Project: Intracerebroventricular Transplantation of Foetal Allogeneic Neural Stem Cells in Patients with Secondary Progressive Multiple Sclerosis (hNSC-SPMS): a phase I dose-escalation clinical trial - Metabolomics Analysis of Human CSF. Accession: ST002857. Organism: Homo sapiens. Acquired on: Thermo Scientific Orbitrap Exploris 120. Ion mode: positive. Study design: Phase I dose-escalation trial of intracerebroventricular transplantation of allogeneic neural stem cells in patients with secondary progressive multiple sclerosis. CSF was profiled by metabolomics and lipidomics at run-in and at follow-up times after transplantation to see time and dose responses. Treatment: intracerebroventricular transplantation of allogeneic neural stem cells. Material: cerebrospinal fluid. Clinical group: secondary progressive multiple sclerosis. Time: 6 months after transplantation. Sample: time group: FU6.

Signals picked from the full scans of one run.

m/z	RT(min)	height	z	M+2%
100.1123	2.20	7.3e4	-	-
112.5279	2.20	6.4e4	-	-
67.0416	2.20	5.4e4	-	-
670.1570	2.20	4.9e4	-	-
255.1954	2.20	4.5e4	-	-
90.0550	2.20	4.0e4	-	-
80.0495	2.20	3.0e5	-	-
704.1939	2.20	1.4e5	1	42
427.2666	2.20	1.1e5	-	-
450.2909	2.20	1.1e5	1	-
227.2005	2.20	1.1e5	-	-
420.8851	2.20	9.6e4	-	-
927.2702	2.20	9.4e4	-	-
745.1549	2.20	6.0e4	-	-
343.2665	2.20	5.6e4	-	-
330.3367	2.20	5.3e4	-	-
283.0305	2.20	4.7e4	-	-
167.1251	2.21	5.4e5	-	-
216.9227	2.21	2.7e5	-	-
171.1379	2.21	2.1e5	-	-
172.1696	2.21	1.8e5	-	-
496.3399	2.21	1.3e5	1	-
932.2260	2.21	1.2e5	1	24
780.1916	2.21	1.1e5	-	-
710.1489	2.21	8.9e4	1	-
199.1230	2.21	6.3e4	-	-
518.3217	2.21	5.2e4	-	-
293.2086	2.21	4.1e4	-	-
423.1991	2.21	5.8e5	-	-
374.0795	2.21	2.4e5	-	-
90.0084	2.21	7.5e4	-	-
669.1564	2.21	7.5e4	-	-
355.2843	2.21	5.0e4	-	-
508.8567	2.21	4.1e4	-	-
413.2876	2.22	5.4e5	1	-
298.3469	2.22	4.8e5	1	-
930.2265	2.22	2.7e5	-	-
373.2949	2.22	9.0e4	-	-
797.1622	2.22	7.7e4	1	47
787.1451	2.22	5.4e4	1	-
383.2589	2.22	5.0e4	-	-
167.0554	2.22	2.1e5	-	-
149.0449	2.22	1.7e5	-	-
190.0714	2.22	1.1e5	-	-
201.1849	2.22	8.6e4	-	-
477.3664	2.22	5.9e4	-	-
85.0762	2.23	7.4e5	-	-
113.0711	2.23	7.3e5	-	-
188.0921	2.23	6.7e5	-	-
124.0871	2.23	5.8e5	-	-
83.0605	2.23	5.3e5	-	-
140.0819	2.23	2.8e5	-	-
99.0555	2.23	2.2e5	-	-
128.1184	2.23	2.2e5	-	-
179.1066	2.23	2.1e5	-	-
87.0918	2.23	1.9e5	-	-
126.1027	2.23	1.5e5	-	-
110.0715	2.23	1.2e5	-	-
101.0711	2.23	1.2e5	-	-
111.0919	2.23	1.1e5	-	-
97.0762	2.23	8.1e4	-	-
112.0871	2.23	7.3e4	-	-
153.1135	2.23	5.9e4	-	-
101.0347	2.23	5.0e4	-	-
103.0868	2.23	4.7e4	-	-
929.2260	2.23	3.2e5	-	-
931.2258	2.23	2.2e5	-	-
784.1863	2.23	2.1e5	-	-
137.1326	2.23	2.0e5	-	-
250.1186	2.23	2.0e5	-	-
305.1723	2.23	1.6e5	-	-
344.3522	2.23	7.3e4	-	-
610.1846	2.24	9.7e4	1	45
333.0650	2.24	5.6e4	-	-
153.1274	2.24	4.1e4	-	-
411.2719	2.24	1.2e5	-	-
183.1743	2.24	4.3e4	-	-
212.2009	2.25	3.8e5	-	-
369.2612	2.25	3.7e5	1	-
559.1317	2.25	3.3e5	-	-
278.2091	2.25	3.3e5	-	-
256.2271	2.25	2.5e5	-	-
451.2092	2.25	2.5e5	1	-
423.1991	2.25	2.2e5	-	-
329.2687	2.25	1.7e5	-	-
209.1900	2.25	1.0e5	-	-
111.5221	2.25	7.6e4	-	-
429.2274	2.25	5.2e4	-	-
360.2146	2.25	4.8e4	-	-
427.2206	2.25	4.3e4	-	-
353.2299	2.25	2.1e5	1	-
99.0139	2.25	1.1e5	-	-
89.0084	2.25	5.6e4	-	-
503.0871	2.25	5.5e4	-	-
407.1830	2.25	4.1e5	-	-
281.1384	2.26	1.7e5	-	-
505.0870	2.26	1.2e5	1	23
243.0839	2.26	6.9e4	-	-
217.1621	2.26	4.2e4	-	-
371.3268	2.26	5.1e5	1	-
